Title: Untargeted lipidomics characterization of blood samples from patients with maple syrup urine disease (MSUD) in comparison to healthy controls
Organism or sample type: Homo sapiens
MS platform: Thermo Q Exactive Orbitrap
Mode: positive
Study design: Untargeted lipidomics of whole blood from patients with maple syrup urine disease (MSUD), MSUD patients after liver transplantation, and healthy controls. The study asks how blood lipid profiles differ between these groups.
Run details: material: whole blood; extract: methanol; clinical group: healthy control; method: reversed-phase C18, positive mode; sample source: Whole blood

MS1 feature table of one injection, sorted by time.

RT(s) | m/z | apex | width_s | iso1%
123 | 892.633 | 8.5e4 | 10 | -
123 | 618.412 | 8.1e4 | 18 | -
123 | 579.498 | 7.5e4 | 18 | -
123 | 728.484 | 6.5e4 | 9 | -
123 | 758.221 | 4.9e4 | 83 | -
123 | 721.485 | 4.0e4 | 15 | -
124 | 638.519 | 3.8e5 | 9 | 43
124 | 868.535 | 3.7e5 | 9 | 51
124 | 848.527 | 2.3e5 | 9 | 47
124 | 857.634 | 1.5e5 | 15 | -
124 | 850.578 | 1.4e5 | 8 | -
124 | 718.500 | 9.5e4 | 9 | -
124 | 932.632 | 9.3e4 | 6 | -
124 | 385.234 | 7.4e4 | 8 | -
124 | 836.503 | 7.1e4 | 10 | -
124 | 755.482 | 5.4e4 | 10 | -
124 | 328.321 | 5.1e4 | 5 | -
124 | 750.469 | 4.6e4 | 5 | -
124 | 785.514 | 4.5e4 | 8 | -
124 | 228.196 | 4.5e4 | 6 | -
125 | 1405.726 | 3.1e5 | 8 | 90
125 | 840.536 | 3.0e5 | 15 | 52
125 | 818.515 | 2.4e5 | 6 | 60
125 | 896.563 | 2.3e5 | 8 | 55
125 | 866.513 | 1.9e5 | 9 | 54
125 | 810.489 | 1.5e5 | 20 | 52
125 | 824.506 | 1.3e5 | 17 | 43
125 | 758.496 | 1.2e5 | 19 | -
125 | 768.480 | 8.2e4 | 24 | 52
125 | 744.480 | 8.1e4 | 22 | -
125 | 894.542 | 7.2e4 | 9 | -
127 | 715.490 | 2.8e5 | 5 | 49
127 | 733.501 | 2.1e5 | 5 | 51
127 | 197.637 | 1.6e5 | 8 | -
127 | 936.581 | 1.5e5 | 8 | 53
127 | 340.393 | 1.4e5 | 6 | -
127 | 794.496 | 1.4e5 | 23 | 63
127 | 877.663 | 1.4e5 | 5 | -
127 | 760.511 | 1.3e5 | 28 | 41
127 | 902.610 | 1.3e5 | 9 | 53
127 | 800.505 | 6.9e4 | 20 | -
127 | 197.888 | 6.6e4 | 5 | -
127 | 522.355 | 6.0e4 | 5 | -
127 | 251.200 | 5.4e4 | 8 | -
127 | 659.450 | 5.3e4 | 9 | -
127 | 759.222 | 3.9e4 | 6 | -
128 | 815.623 | 3.3e5 | 8 | 49
128 | 671.464 | 2.3e5 | 5 | -
128 | 860.562 | 2.2e5 | 8 | 63
128 | 688.491 | 2.0e5 | 4 | -
128 | 808.510 | 1.5e5 | 13 | 46
128 | 409.183 | 1.4e5 | 6 | -
128 | 776.505 | 1.1e5 | 11 | -
128 | 163.075 | 4.9e4 | 99 | -
128 | 399.251 | 4.5e4 | 13 | -
129 | 506.441 | 3.4e5 | 8 | 32
129 | 690.469 | 2.9e5 | 6 | 26
129 | 854.519 | 1.6e5 | 5 | -
129 | 759.500 | 6.1e4 | 13 | -
129 | 1403.717 | 6.1e4 | 8 | 117
129 | 533.456 | 4.9e4 | 5 | -
129 | 537.166 | 4.7e4 | 52 | -
130 | 874.625 | 3.9e5 | 10 | 54
130 | 1016.510 | 3.5e5 | 5 | -
130 | 882.582 | 2.6e5 | 14 | 51
130 | 880.567 | 1.9e5 | 18 | 49
130 | 459.394 | 1.7e5 | 6 | -
130 | 884.598 | 1.4e5 | 18 | 59
130 | 1018.518 | 1.1e5 | 5 | -
130 | 329.005 | 7.7e4 | 112 | -
130 | 752.484 | 7.5e4 | 24 | -
130 | 887.618 | 6.8e4 | 15 | -
130 | 736.490 | 6.1e4 | 14 | -
130 | 1431.739 | 5.6e4 | 9 | -
130 | 183.101 | 3.7e4 | 6 | -
132 | 836.540 | 3.9e5 | 11 | 47
132 | 536.371 | 3.5e5 | 6 | -
132 | 462.415 | 2.8e5 | 8 | 31
132 | 872.609 | 2.6e5 | 10 | 54
132 | 829.642 | 2.0e5 | 6 | -
132 | 650.439 | 1.8e5 | 5 | -
132 | 813.608 | 1.3e5 | 8 | -
132 | 918.651 | 9.3e4 | 6 | -
132 | 277.175 | 7.6e4 | 116 | -
132 | 592.396 | 5.8e4 | 6 | -
132 | 467.371 | 4.5e4 | 8 | -
132 | 199.180 | 4.0e4 | 28 | -
133 | 850.522 | 1.6e5 | 8 | 47
133 | 418.389 | 1.5e5 | 8 | -
133 | 916.636 | 8.4e4 | 10 | -
133 | 714.472 | 7.8e4 | 9 | -
133 | 713.473 | 6.8e4 | 6 | -
134 | 575.503 | 1.7e5 | 6 | 55
134 | 690.506 | 1.5e5 | 5 | -
134 | 886.616 | 1.3e5 | 19 | -
134 | 778.500 | 1.2e5 | 16 | 42
134 | 673.479 | 1.1e5 | 5 | -
135 | 768.516 | 1.1e5 | 16 | -
135 | 742.500 | 1.1e5 | 25 | 46
135 | 476.374 | 1.0e5 | 5 | -
